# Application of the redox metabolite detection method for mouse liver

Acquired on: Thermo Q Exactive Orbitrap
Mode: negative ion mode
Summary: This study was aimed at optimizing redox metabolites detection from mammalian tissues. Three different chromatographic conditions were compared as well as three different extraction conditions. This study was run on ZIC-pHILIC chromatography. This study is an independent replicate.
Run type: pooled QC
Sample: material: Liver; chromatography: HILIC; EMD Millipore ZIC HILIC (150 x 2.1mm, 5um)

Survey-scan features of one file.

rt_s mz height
158 236.051 1.2e5
158 131.073 1.1e5
158 296.621 9.1e4
158 122.009 7.8e4
158 171.069 5.7e4
158 238.048 4.7e4
160 178.986 4.3e5
160 179.011 3.7e5
160 149.012 2.8e5
160 148.991 2.7e5
160 149.009 2.6e5
160 172.107 1.7e5
160 255.254 1.6e5
160 219.170 1.2e5
160 255.263 1.2e5
160 281.272 1.1e5
160 120.997 9.6e4
160 169.987 9.5e4
160 143.104 8.2e4
160 192.070 4.6e4
161 185.013 3.7e5
161 227.211 1.5e5
161 236.055 1.4e5
161 264.168 1.3e5
161 261.157 1.3e5
161 762.527 1.1e5
161 267.241 7.2e4
161 202.113 4.4e4
161 423.009 4.2e4
161 714.525 3.8e4
163 135.974 5.1e5
163 283.273 4.4e5
163 820.589 4.0e5
163 446.985 3.7e5
163 220.186 3.6e5
163 172.102 3.6e5
163 819.578 3.2e5
163 116.931 3.1e5
163 256.244 3.0e5
163 241.224 2.9e5
163 279.241 2.7e5
163 339.210 2.6e5
163 846.608 2.5e5
163 179.006 2.4e5
163 138.023 2.3e5
163 165.044 1.9e5
163 129.095 1.8e5
163 428.125 1.7e5
163 114.938 1.7e5
163 269.256 1.6e5
163 105.938 1.6e5
163 233.162 1.5e5
163 254.705 1.5e5
163 514.300 1.4e5
163 179.991 1.3e5
163 766.558 1.3e5
163 235.177 1.2e5
163 157.090 1.1e5
163 297.162 1.1e5
163 129.058 1.0e5
163 228.212 9.1e4
163 172.145 9.0e4
163 249.157 9.0e4
163 398.114 8.5e4
163 845.597 8.3e4
163 296.626 7.5e4
163 868.589 7.4e4
163 557.347 7.1e4
163 254.228 6.6e4
163 255.224 6.5e4
163 169.090 6.2e4
163 170.031 6.1e4
163 227.078 6.0e4
163 239.067 5.9e4
163 183.106 5.9e4
163 239.209 5.7e4
163 145.080 5.5e4
163 122.997 5.4e4
163 165.999 5.4e4
163 226.024 5.3e4
163 223.036 5.3e4
163 261.945 5.3e4
163 220.154 4.8e4
163 459.341 4.7e4
163 582.360 4.7e4
163 130.090 4.5e4
163 885.571 4.4e4
163 163.116 4.3e4
163 816.559 4.2e4
163 199.101 4.0e4
163 182.013 3.7e4
163 153.095 3.6e4
163 253.235 3.6e4
164 121.032 4.3e5
164 158.085 2.8e5
164 101.062 2.2e5
164 100.987 1.9e5
164 236.052 1.8e5
164 115.043 1.4e5
164 185.115 1.3e5
164 131.074 1.2e5
164 123.904 1.2e5
164 205.163 1.1e5
164 254.224 8.3e4
164 200.177 7.7e4
164 129.022 7.5e4
164 99.011 7.2e4
164 871.611 6.1e4
164 87.010 5.4e4
164 116.961 4.4e4
164 448.973 4.2e4
164 792.558 4.0e4
164 116.082 4.0e4
164 367.364 3.6e4
164 122.027 3.6e4
164 321.051 3.6e4
165 241.221 3.2e5
165 265.152 2.8e5
165 279.237 2.6e5
165 340.209 5.7e4
165 283.263 3.9e4
166 311.173 4.5e5
166 165.022 4.3e5
166 76.971 2.1e5
166 168.085 1.3e5
166 297.157 1.3e5
166 101.026 1.3e5
166 326.193 1.0e5
166 107.936 8.3e4
166 96.962 8.1e4
166 261.942 7.7e4
166 195.007 6.2e4
166 194.872 5.1e4
166 763.577 4.4e4
166 113.026 3.6e4
167 170.005 3.5e5
167 180.991 2.9e5
167 171.106 1.6e5
167 93.036 1.6e5
167 269.252 1.6e5
167 117.021 1.3e5
167 80.966 9.8e4
167 136.996 9.2e4
167 235.174 9.0e4
167 239.205 5.8e4
167 74.992 5.2e4
167 309.107 4.5e4
167 344.042 4.3e4
167 140.981 4.1e4
167 239.143 3.7e4
169 179.000 4.6e5
169 179.003 2.4e5
169 101.063 2.3e5
169 129.094 2.0e5
169 254.701 1.4e5
169 264.164 1.4e5
169 196.988 1.1e5
169 249.153 1.1e5
169 147.032 9.5e4
169 110.027 8.5e4
169 155.110 6.4e4
169 224.086 5.4e4
170 253.221 4.7e5
170 89.026 2.8e5
170 150.000 2.8e5
170 194.014 1.2e5
170 145.053 6.6e4
170 235.125 5.5e4
170 185.085 5.3e4
170 88.006 4.4e4
170 132.932 4.1e4
170 83.015 4.0e4
170 149.996 4.0e4
170 188.942 3.8e4
170 71.015 3.7e4
171 267.237 8.2e4
172 182.967 4.4e5
172 164.992 2.9e5
172 188.989 2.9e5
172 166.057 1.8e5
172 115.041 1.7e5
172 114.937 1.6e5
172 161.992 1.4e5
172 296.621 1.1e5
172 135.032 1.0e5
172 213.190 9.9e4
172 143.074 8.5e4
172 226.021 5.8e4
172 468.958 5.1e4
172 187.101 4.5e4
172 246.994 4.2e4
172 131.037 4.1e4
172 117.931 3.6e4
172 431.117 3.6e4
172 107.052 3.6e4
173 446.978 4.6e5
173 147.022 2.3e5
173 138.021 2.3e5
173 150.992 1.6e5
173 153.999 1.5e5
